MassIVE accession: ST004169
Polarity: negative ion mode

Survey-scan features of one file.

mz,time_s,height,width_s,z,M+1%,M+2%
196.517,1439,1.4e5,15,-,-,-
282.251,1439,1.3e5,27,-,-,-
134.934,1439,1.3e5,23,-,-,-
125.003,1441,7.8e5,25,-,-,-
161.017,1441,3.5e5,55,-,-,-
164.016,1441,2.9e5,43,-,-,-
315.037,1441,2.5e5,15,-,-,-
222.014,1441,1.8e5,65,-,-,-
186.996,1441,1.8e5,19,-,-,-
218.023,1441,1.7e5,41,-,-,-
135.948,1441,1.7e5,23,-,-,-
150.029,1441,1.7e5,49,-,-,-
312.027,1441,1.4e5,17,-,-,-
297.151,1441,1.2e5,35,-,-,-
131.089,1441,1.1e5,15,-,-,-
232.046,1441,1.1e5,29,-,-,-
109.940,1443,9.2e5,27,-,-,-
85.028,1443,7.8e5,105,-,-,-
178.014,1443,3.8e5,17,-,-,-
102.063,1443,3.4e5,78,-,-,-
161.679,1443,2.7e5,17,-,-,-
204.023,1443,1.7e5,62,-,-,-
207.018,1443,1.3e5,17,-,-,-
220.036,1443,1.3e5,29,-,-,-
169.122,1443,1.2e5,25,-,-,-
819.554,1445,2.8e5,59,-,-,-
136.947,1447,7.6e5,127,-,-,-
243.023,1447,6.6e5,21,-,-,-
407.263,1447,3.2e5,139,1,38,-
157.932,1447,2.9e5,71,-,-,-
173.927,1447,2.0e5,35,-,-,-
141.054,1447,1.4e5,15,-,-,-
274.047,1447,1.4e5,16,-,-,-
139.013,1447,1.3e5,12,-,-,-
216.015,1447,1.0e5,10,-,-,-
193.512,1449,6.7e5,18,-,-,-
175.512,1449,2.3e5,65,-,-,-
174.016,1449,1.9e5,31,-,-,-
155.070,1451,2.3e5,53,-,-,-
368.035,1451,1.6e5,31,-,-,-
149.059,1451,1.4e5,63,-,-,-
262.047,1451,1.1e5,16,-,-,-
138.001,1453,7.5e5,25,-,-,-
164.003,1453,2.3e5,33,-,-,-
352.041,1453,2.0e5,70,-,-,-
395.026,1453,2.0e5,29,-,-,-
201.112,1453,1.8e5,31,-,-,-
183.021,1453,1.6e5,20,-,-,-
159.001,1453,1.3e5,21,-,-,-
248.972,1455,9.5e5,53,-,-,-
201.004,1455,5.2e5,104,-,-,-
388.032,1455,4.3e5,20,1,31,-
138.939,1455,3.8e5,12,-,-,-
225.004,1455,2.2e5,86,-,-,-
125.034,1455,2.0e5,61,-,-,-
135.030,1455,1.9e5,63,-,-,-
268.010,1455,1.8e5,68,-,-,-
177.012,1455,1.8e5,51,-,-,-
189.023,1455,1.6e5,60,-,-,-
83.024,1457,6.0e5,14,-,-,-
253.011,1457,2.9e5,119,-,-,-
204.515,1457,2.8e5,51,-,-,-
136.008,1457,2.5e5,31,-,-,-
270.026,1457,1.8e5,114,-,-,-
228.999,1457,1.7e5,82,-,-,-
280.235,1457,1.4e5,53,-,-,-
124.982,1457,1.3e5,29,-,-,-
237.015,1457,1.3e5,43,-,-,-
124.993,1459,9.7e5,14,-,-,-
150.001,1459,6.6e5,10,-,-,-
847.585,1459,2.5e5,51,-,-,-
172.014,1459,1.3e5,23,-,-,-
228.204,1459,1.2e5,14,-,-,-
199.133,1461,1.6e5,47,-,-,-
162.006,1461,1.6e5,24,-,-,-
641.570,1461,1.3e5,28,-,-,-
109.940,1463,7.9e5,30,-,-,-
187.512,1463,2.0e5,61,-,-,-
296.031,1463,1.8e5,33,-,-,-
255.026,1463,1.6e5,14,-,-,-
181.998,1463,1.6e5,45,-,-,-
218.023,1463,1.2e5,14,-,-,-
161.928,1463,1.2e5,10,-,-,-
282.016,1463,1.1e5,16,-,-,-
183.513,1465,4.1e5,30,-,-,-
846.581,1465,3.5e5,82,-,-,-
146.017,1465,2.0e5,194,-,-,-
238.107,1465,1.8e5,22,-,-,-
215.020,1465,1.8e5,27,-,-,-
212.010,1465,1.3e5,18,-,-,-
409.053,1467,7.4e5,37,-,-,-
149.987,1467,6.4e5,47,-,-,-
208.015,1467,4.6e5,31,-,-,-
164.001,1467,3.4e5,115,-,-,-
136.008,1467,2.6e5,33,-,-,-
112.050,1467,1.8e5,75,-,-,-
260.041,1467,1.6e5,12,-,-,-
274.020,1467,1.5e5,55,-,-,-
278.042,1467,1.4e5,33,-,-,-
289.010,1467,1.4e5,18,-,-,-
